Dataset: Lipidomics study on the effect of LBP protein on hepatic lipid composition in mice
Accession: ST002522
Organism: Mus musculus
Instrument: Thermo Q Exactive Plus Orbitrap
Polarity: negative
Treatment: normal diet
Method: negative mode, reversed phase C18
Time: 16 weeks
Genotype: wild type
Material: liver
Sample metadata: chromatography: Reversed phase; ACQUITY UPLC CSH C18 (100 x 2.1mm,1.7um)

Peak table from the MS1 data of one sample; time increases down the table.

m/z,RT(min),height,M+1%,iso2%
213.6531,10.21,1.7e5,-,-
225.1113,10.21,8.9e4,-,-
390.8681,10.21,8.6e4,-,-
486.3488,10.21,7.9e4,-,-
339.2517,10.21,5.5e4,-,-
912.5442,10.24,2.2e5,-,-
1000.5143,10.24,2.2e5,58,-
1052.5328,10.24,1.9e5,58,-
948.5901,10.24,1.7e5,62,-
848.4936,10.24,1.2e5,-,-
294.1771,10.24,1.1e5,-,-
871.5769,10.24,1.0e5,-,-
239.0905,10.24,8.0e4,-,-
214.9507,10.24,6.7e4,-,-
938.5486,10.26,1.9e5,50,-
1126.5356,10.26,1.8e5,-,-
1068.5042,10.26,1.4e5,-,-
994.4969,10.26,1.4e5,-,-
980.5334,10.26,1.3e5,-,-
1006.5346,10.26,1.1e5,-,-
1120.5189,10.26,8.0e4,-,-
1062.4840,10.26,6.9e4,-,-
892.6020,10.26,6.2e4,-,-
775.5450,10.28,2.3e5,56,-
1144.5069,10.28,5.0e4,-,-
320.8840,10.31,1.1e5,-,-
280.9363,10.31,9.0e4,-,-
745.4793,10.31,6.4e4,-,-
946.5004,10.31,6.2e4,-,-
828.5705,10.31,5.8e4,-,-
388.8715,10.31,5.6e4,-,-
225.8955,10.31,3.3e4,-,-
326.9011,10.33,2.1e5,-,-
520.9068,10.33,2.1e5,-,-
514.8897,10.33,2.0e5,-,-
462.8757,10.33,1.5e5,-,-
254.9150,10.33,1.4e5,-,-
306.9172,10.33,1.2e5,-,-
442.8912,10.33,1.1e5,-,-
362.9386,10.33,1.1e5,-,-
